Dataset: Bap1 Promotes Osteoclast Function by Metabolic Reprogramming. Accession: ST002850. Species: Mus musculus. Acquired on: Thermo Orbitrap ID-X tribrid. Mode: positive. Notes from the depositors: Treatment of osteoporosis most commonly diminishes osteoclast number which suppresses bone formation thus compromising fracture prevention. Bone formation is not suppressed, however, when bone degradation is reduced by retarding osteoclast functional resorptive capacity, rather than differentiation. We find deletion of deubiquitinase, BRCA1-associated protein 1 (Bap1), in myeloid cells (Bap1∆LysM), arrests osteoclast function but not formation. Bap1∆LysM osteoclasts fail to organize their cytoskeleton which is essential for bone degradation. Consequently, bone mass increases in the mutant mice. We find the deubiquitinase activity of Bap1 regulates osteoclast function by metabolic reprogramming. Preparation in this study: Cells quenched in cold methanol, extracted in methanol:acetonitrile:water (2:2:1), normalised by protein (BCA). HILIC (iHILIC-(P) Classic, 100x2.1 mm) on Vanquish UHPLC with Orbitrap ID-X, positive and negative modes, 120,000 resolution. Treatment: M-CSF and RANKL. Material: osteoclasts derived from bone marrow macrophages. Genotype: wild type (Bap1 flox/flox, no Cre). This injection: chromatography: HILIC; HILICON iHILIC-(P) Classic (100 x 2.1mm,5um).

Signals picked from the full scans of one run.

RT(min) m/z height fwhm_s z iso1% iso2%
4.60 415.199 2.7e4 9 - - -
4.60 446.224 2.6e4 14 - - -
4.60 408.095 2.6e4 11 - - -
4.60 715.435 2.4e4 9 - - -
4.60 407.240 2.3e4 7 - - -
4.60 500.297 2.2e4 7 - - -
4.60 130.086 2.2e4 23 - - -
4.60 456.282 2.2e4 12 - - -
4.60 182.056 2.0e4 9 - - -
4.60 637.349 1.9e4 9 - - -
4.60 316.198 1.9e4 18 - - -
4.60 298.097 1.7e4 34 - - -
4.60 436.254 1.7e4 19 - - -
4.60 404.149 1.5e4 11 - - -
4.60 732.554 1.2e4 9 - - -
4.60 145.097 1.0e4 14 - - -
4.60 113.060 9.8e3 25 - - -
4.60 392.228 8.6e3 9 - - -
4.63 98.984 1.3e5 11 - - -
4.63 266.234 9.8e4 16 1 17 -
4.63 387.235 8.8e4 11 - - -
4.63 160.097 8.3e4 12 - - -
4.63 387.698 7.6e4 7 - - -
4.63 460.288 6.3e4 11 - - -
4.63 416.264 6.0e4 11 2 74 -
4.63 199.083 5.6e4 7 - - -
4.63 269.107 4.3e4 25 - - -
4.63 359.229 4.1e4 9 - - -
4.63 667.312 4.0e4 11 - - -
4.63 385.219 3.4e4 11 - - -
4.63 755.964 3.2e4 9 - - -
4.63 119.083 2.9e4 7 - - -
4.63 451.266 2.8e4 16 - - -
4.63 555.361 2.6e4 12 1 57 -
4.63 395.253 2.6e4 11 - - -
4.63 482.272 2.6e4 9 - - -
4.63 516.308 2.4e4 9 - - -
4.63 529.309 2.3e4 9 - - -
4.63 341.157 2.2e4 16 - - -
4.63 528.296 2.2e4 14 - - -
4.63 423.260 2.1e4 12 - - -
4.63 316.223 2.0e4 7 - - -
4.63 248.032 2.0e4 14 - - -
4.63 126.055 1.9e4 65 - - -
4.63 139.075 1.6e4 25 - - -
4.63 166.134 1.6e4 12 - - -
4.63 602.363 1.6e4 7 - - -
4.63 319.703 1.5e4 11 - - -
4.63 494.297 1.4e4 30 - - -
4.63 124.059 1.2e4 14 - - -
4.63 108.056 1.2e4 30 - - -
4.63 189.087 1.2e4 18 - - -
4.63 406.244 9.0e3 14 - - -
4.63 810.600 9.0e3 11 - - -
4.63 513.339 8.8e3 11 - - -
4.66 555.277 8.0e4 14 1 24 -
4.66 393.224 6.7e4 11 1 34 -
4.66 477.249 3.1e4 7 - - -
4.66 534.267 2.4e4 9 - - -
4.66 331.234 2.2e4 9 - - -
4.66 207.076 2.0e4 7 - - -
4.66 521.283 1.8e4 11 - - -
4.66 221.113 1.6e4 7 - - -
4.69 323.064 4.2e4 12 - - -
4.69 438.127 3.4e4 7 - - -
4.69 228.171 3.1e4 16 - - -
4.69 642.850 2.5e4 7 2 90 -
4.69 808.585 1.8e4 11 - - -
4.69 101.060 1.6e4 39 - - -
4.69 444.293 1.1e4 12 - - -
4.69 515.330 9.7e3 12 - - -
4.69 456.257 9.3e3 11 - - -
4.72 203.139 8.7e4 23 1 12 -
4.72 413.203 8.4e4 14 1 22 -
4.72 424.699 8.3e4 9 2 54 -
4.72 238.165 6.5e4 11 - - -
4.72 423.738 6.3e4 9 2 38 -
4.72 190.082 3.2e4 9 - - -
4.72 848.391 2.1e4 7 - - -
4.72 499.226 2.1e4 11 - - -
4.72 777.898 1.2e4 7 - - -
4.72 480.281 1.0e4 14 - - -
4.72 778.516 1.0e4 9 - - -
4.75 373.256 8.9e4 11 1 21 -
4.75 116.074 7.6e4 12 - - -
4.75 117.068 5.3e4 5 - - -
4.75 116.075 4.5e4 11 - - -
4.75 345.250 4.2e4 9 - - -
4.75 403.230 3.9e4 14 - - -
4.75 416.287 3.5e4 16 - - -
4.75 200.139 3.5e4 9 - - -
4.75 116.078 3.0e4 11 - - -
4.75 221.017 2.5e4 11 - - -
4.75 381.084 2.3e4 7 - - -
4.75 446.297 2.2e4 19 - - -
4.75 131.082 2.2e4 25 - - -
4.75 474.788 2.1e4 12 - - -
4.75 68.049 1.9e4 9 - - -
4.75 355.187 1.5e4 11 - - -
4.75 290.135 1.3e4 11 - - -
